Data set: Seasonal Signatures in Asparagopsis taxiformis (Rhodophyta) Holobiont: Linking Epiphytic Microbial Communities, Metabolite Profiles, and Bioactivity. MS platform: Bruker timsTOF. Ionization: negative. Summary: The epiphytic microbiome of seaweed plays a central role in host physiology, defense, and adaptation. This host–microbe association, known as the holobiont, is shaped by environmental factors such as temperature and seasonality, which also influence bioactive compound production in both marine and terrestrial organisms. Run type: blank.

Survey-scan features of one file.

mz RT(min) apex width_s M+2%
281.249 8.45 1.0e4 15 -
469.240 8.45 3.6e3 80 -
241.218 8.50 9.7e4 7 -
353.306 8.56 2.2e4 7 -
343.268 8.56 2.6e3 60 -
341.307 8.66 4.5e3 7 -
484.306 8.68 1.3e4 5 -
429.248 8.70 6.8e3 78 -
279.233 8.72 2.3e4 8 -
327.180 8.74 1.9e3 39 -
306.200 8.77 9.4e3 28 -
184.864 8.77 2.8e3 88 -
351.291 8.79 1.1e4 7 -
489.269 8.79 2.7e3 85 -
430.250 8.79 2.3e3 78 -
114.934 8.79 1.7e3 23 -
973.385 8.79 1.6e3 31 -
267.233 8.81 2.8e4 9 -
534.303 8.81 8.2e3 5 -
481.333 8.81 3.4e3 5 -
487.203 8.86 1.8e3 60 -
521.220 8.88 2.0e3 44 -
467.231 8.90 5.0e3 75 -
475.252 8.93 1.8e3 11 -
367.163 8.93 1.6e3 48 -
284.260 8.95 9.5e3 34 -
369.281 8.97 2.7e3 61 -
255.233 8.99 1.4e6 5 2
690.284 8.99 2.1e4 38 -
585.528 8.99 1.8e4 8 -
323.220 8.99 7.2e3 7 -
295.225 8.99 7.1e3 7 -
337.236 8.99 4.2e3 7 -
313.192 8.99 4.0e3 8 -
373.203 8.99 3.1e3 5 -
663.505 8.99 3.1e3 5 -
561.438 8.99 2.8e3 5 -
729.626 8.99 2.7e3 7 -
468.233 8.99 1.9e3 67 -
411.259 8.99 1.6e3 26 -
466.226 8.99 1.5e3 40 -
285.263 9.03 2.2e3 35 -
658.278 9.06 4.3e3 19 -
672.293 9.06 3.0e3 20 -
489.192 9.08 1.8e3 54 -
407.266 9.16 1.1e5 68 11
465.224 9.18 3.7e3 64 -
487.194 9.18 1.6e3 30 -
281.249 9.21 1.8e5 10 -
516.289 9.21 7.4e3 26 -
476.276 9.21 4.2e3 29 -
611.544 9.21 3.2e3 8 -
447.239 9.21 3.0e3 50 -
456.271 9.21 1.9e3 34 -
445.240 9.24 2.6e4 55 -
295.265 9.24 1.6e4 8 -
701.328 9.24 1.2e4 26 -
676.275 9.24 9.3e3 34 32
680.318 9.24 6.5e3 24 21
496.282 9.24 3.2e3 27 -
116.973 9.24 2.2e3 139 -
640.303 9.26 3.5e3 23 -
517.291 9.29 2.7e3 27 -
668.318 9.29 2.3e3 46 -
654.605 9.29 1.8e3 80 -
556.301 9.29 1.6e3 17 -
686.309 9.31 6.1e4 26 6
700.325 9.31 3.7e4 24 -
410.267 9.31 3.1e3 57 -
702.331 9.31 2.3e3 29 -
599.545 9.31 1.8e3 13 -
269.249 9.34 7.1e4 9 -
811.558 9.34 2.2e3 29 -
680.620 9.34 1.9e3 76 -
666.303 9.36 3.5e3 25 -
443.242 9.39 6.0e4 52 -
475.253 9.39 1.6e3 32 -
470.261 9.41 1.9e3 60 -
467.287 9.43 2.5e4 60 15
446.242 9.45 7.7e3 52 -
453.271 9.47 2.9e4 37 -
307.265 9.47 3.5e3 7 -
529.463 9.47 1.9e3 50 -
284.267 9.51 6.5e3 9 -
239.060 9.51 3.8e3 6 -
455.271 9.54 3.5e3 38 -
435.297 9.56 1.9e3 58 -
672.294 9.58 7.5e3 11 -
591.464 9.58 2.6e3 40 -
652.287 9.58 1.6e3 6 -
658.278 9.61 1.5e4 11 -
421.281 9.63 1.7e3 46 -
720.296 9.65 2.3e3 10 -
242.177 9.68 1.8e3 10 -
605.479 9.68 1.7e3 28 -
945.481 9.70 3.1e3 21 -
295.265 9.73 1.4e5 7 3
625.561 9.73 3.7e3 8 -
563.249 9.73 2.0e3 61 -
369.301 9.75 2.7e3 13 -
931.466 9.75 2.6e3 21 -
921.437 9.75 2.3e3 20 -
814.516 9.85 2.0e3 32 -
339.327 9.88 4.9e4 10 -
305.003 9.88 2.7e3 14 -
658.278 9.91 3.1e4 10 -
516.288 9.91 1.6e4 15 -
676.279 9.91 1.5e4 15 35
672.293 9.91 1.3e4 10 -
496.282 9.91 6.3e3 15 -
391.021 9.91 6.1e3 14 -
405.037 9.91 4.1e3 15 -
666.303 9.91 3.9e3 17 -
488.257 9.91 3.5e3 9 -
612.272 9.91 2.3e3 7 -
536.295 9.91 2.2e3 14 -
456.270 9.91 1.6e3 12 -
686.309 9.94 2.4e5 14 6
700.324 9.94 9.2e4 14 6
312.291 9.94 2.2e4 17 -
640.303 9.94 1.3e4 15 -
476.276 9.94 6.8e3 15 -
556.301 9.94 5.1e3 14 -
680.317 9.94 4.2e3 17 -
134.895 9.94 4.1e3 80 -
332.296 9.94 3.9e3 17 -
812.517 9.94 2.1e3 43 -
283.264 9.97 9.8e5 7 2
613.560 9.97 2.5e4 7 -
365.265 9.97 4.0e3 75 -
442.265 9.97 1.9e3 74 -
345.016 9.97 1.8e3 14 -
365.342 10.00 2.4e3 11 -
441.263 10.05 6.0e3 69 -
367.262 10.05 1.8e3 59 -
118.918 10.10 4.0e3 139 -
381.374 10.10 3.7e3 22 -
479.375 10.10 2.6e3 6 -
626.271 10.13 3.6e3 8 -
949.611 10.13 2.2e3 8 -
481.303 10.13 2.1e3 113 -
406.289 10.13 2.0e3 69 -
935.594 10.15 2.1e3 8 -
452.295 10.18 3.2e3 101 -
405.286 10.21 6.6e3 72 -
218.831 10.21 2.8e3 116 -
720.295 10.24 5.5e3 9 -
328.286 10.24 2.9e3 11 -
465.308 10.24 2.2e3 110 -
540.271 10.27 2.9e3 30 -
963.626 10.30 1.6e4 16 20
451.293 10.30 1.1e4 100 -
953.597 10.30 7.9e3 18 45
351.203 10.30 3.7e3 104 -
977.642 10.33 1.7e4 16 20
917.621 10.33 5.2e3 16 -
375.294 10.36 9.0e4 68 7
367.358 10.39 1.5e5 14 4
697.654 10.39 4.9e3 16 -
459.327 10.39 1.8e3 21 -
389.309 10.42 1.4e5 84 6
330.291 10.42 2.8e4 119 -
216.833 10.42 3.9e3 129 -
297.280 10.45 2.6e3 23 -
405.037 10.45 2.2e3 12 -
686.309 10.48 1.1e5 16 6
700.324 10.48 4.0e4 16 6
476.276 10.48 2.4e3 16 -
517.283 10.48 2.1e3 76 -
393.374 10.50 9.1e3 14 -
331.288 10.50 6.1e3 142 -
678.277 10.50 3.1e3 18 -
332.296 10.50 2.5e3 18 -
1139.515 10.50 2.4e3 14 -
1125.498 10.50 1.9e3 10 -
665.489 10.50 1.8e3 61 -
814.604 10.53 2.0e3 10 -
768.598 10.53 1.6e3 7 -
329.289 10.56 1.1e5 119 -
701.543 10.56 2.7e3 27 -
214.835 10.56 2.5e3 117 -
668.318 10.59 1.2e4 9 -
682.333 10.59 4.4e3 11 -
736.288 10.59 3.9e3 17 -
344.281 10.59 2.4e3 13 -
664.490 10.62 3.3e3 80 -
720.295 10.65 6.5e3 11 -
823.557 10.69 7.5e4 17 14
837.573 10.69 5.9e4 17 17
813.528 10.69 2.3e4 19 45
777.551 10.69 7.5e3 19 21
818.308 10.69 6.1e3 27 -
832.323 10.69 5.8e3 29 -
734.308 10.69 3.8e3 11 -
328.285 10.69 3.1e3 11 -
124.925 10.69 1.9e3 40 -
513.905 10.69 1.8e3 8 -
112.986 10.72 3.4e4 85 -
747.526 10.72 2.0e4 13 18
761.542 10.72 1.7e4 13 15
